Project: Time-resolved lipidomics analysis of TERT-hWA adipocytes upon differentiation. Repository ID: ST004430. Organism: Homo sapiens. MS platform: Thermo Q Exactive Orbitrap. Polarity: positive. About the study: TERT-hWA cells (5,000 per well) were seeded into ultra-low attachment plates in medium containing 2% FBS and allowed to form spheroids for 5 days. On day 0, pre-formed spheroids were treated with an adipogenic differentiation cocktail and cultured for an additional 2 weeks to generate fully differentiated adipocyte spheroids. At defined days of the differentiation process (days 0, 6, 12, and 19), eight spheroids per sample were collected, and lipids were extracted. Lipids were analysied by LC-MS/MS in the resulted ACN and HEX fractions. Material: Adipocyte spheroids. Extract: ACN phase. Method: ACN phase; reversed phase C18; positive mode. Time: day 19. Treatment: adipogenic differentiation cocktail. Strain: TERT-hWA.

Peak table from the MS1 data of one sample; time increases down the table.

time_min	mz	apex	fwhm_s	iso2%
0.28	384.208	1.3e4	29	-
0.28	268.140	1.2e4	29	-
0.28	626.845	1.1e4	19	-
0.28	270.207	1.1e4	27	-
0.37	365.346	1.3e4	27	-
0.37	378.213	1.2e4	27	-
0.41	303.232	1.2e4	19	-
0.50	313.274	1.3e4	29	-
0.50	499.905	1.1e4	11	-
0.54	257.100	1.1e4	21	-
0.59	417.880	1.2e4	24	-
0.59	318.243	1.1e4	24	-
0.81	608.386	1.9e5	11	-
0.81	271.116	1.7e5	16	-
0.85	301.162	1.7e5	13	-
0.85	271.152	1.7e5	16	-
0.85	253.141	1.5e5	19	-
0.85	285.131	1.1e5	16	-
0.85	313.162	8.9e4	22	-
0.85	294.155	8.5e4	27	-
0.90	277.129	1.9e5	19	-
0.90	266.173	1.3e5	8	-
0.90	296.244	1.2e5	14	-
0.90	403.231	1.2e5	21	-
0.90	297.168	9.8e4	16	-
0.90	327.178	9.5e4	19	-
0.95	377.230	1.8e5	11	-
0.95	281.173	1.5e5	24	-
0.95	337.199	1.1e5	14	-
0.95	351.215	8.0e4	11	-
0.95	425.218	7.8e4	19	-
0.95	319.188	7.7e4	22	-
0.99	275.162	1.2e5	13	-
0.99	255.059	1.2e5	16	-
0.99	298.238	9.9e4	19	-
0.99	307.188	8.4e4	16	-
0.99	270.207	7.3e4	14	-
0.99	608.567	3.7e4	16	-
1.04	257.129	1.8e5	11	-
1.04	253.180	1.3e5	22	-
1.04	309.205	9.7e4	33	-
1.04	321.204	9.6e4	16	-
1.04	255.196	9.6e4	24	-
1.04	281.211	8.0e4	27	-
1.04	335.220	7.6e4	14	-
1.04	302.233	6.8e4	22	-
1.04	345.204	6.8e4	22	-
1.04	289.178	6.7e4	16	-
1.04	265.179	6.5e4	24	-
1.04	344.280	5.3e4	46	-
1.04	438.729	3.8e4	14	-
1.04	325.178	3.2e4	16	-
1.08	299.183	1.8e5	14	-
1.08	340.212	1.8e5	11	-
1.08	311.184	1.4e5	22	-
1.08	277.142	1.3e5	19	-
1.08	322.259	1.1e5	16	-
1.08	283.167	1.1e5	14	-
1.08	272.222	1.0e5	27	-
1.08	258.207	1.0e5	19	-
1.08	286.238	9.0e4	46	-
1.08	377.208	8.7e4	14	-
1.08	316.249	7.6e4	27	-
1.08	328.248	7.0e4	30	-
1.08	284.222	5.6e4	22	-
1.08	310.238	5.1e4	46	-
1.08	319.225	5.0e4	51	-
1.08	336.253	4.9e4	14	-
1.08	330.228	4.9e4	19	-
1.08	332.243	4.4e4	27	-
1.08	382.296	4.2e4	33	-
1.08	326.233	3.8e4	30	-
1.08	486.659	3.5e4	14	-
1.08	374.290	3.5e4	62	-
1.08	338.232	3.5e4	16	-
1.12	281.139	1.9e5	11	-
1.12	266.233	1.5e5	11	-
1.12	294.264	1.3e5	11	-
1.12	386.254	7.0e4	14	-
1.12	283.190	6.4e4	27	-
1.12	286.202	5.2e4	24	-
1.12	574.626	5.0e4	11	-
1.12	458.709	4.4e4	24	-
1.12	285.205	4.3e4	19	-
1.12	376.732	4.2e4	14	-
1.12	298.202	3.9e4	19	-
1.17	456.712	8.1e4	16	-
1.17	322.223	6.1e4	27	-
1.17	514.670	5.9e4	14	-
1.17	454.714	5.3e4	14	-
1.17	354.264	4.7e4	32	-
1.22	338.269	1.5e5	16	-
1.22	303.232	1.1e5	19	-
1.22	314.233	9.5e4	19	-
1.22	342.264	9.1e4	19	-
1.22	340.794	8.5e4	38	-
1.22	329.209	8.2e4	30	-
1.22	342.228	8.1e4	11	-
1.22	398.753	7.8e4	24	-
1.22	334.295	7.6e4	16	-
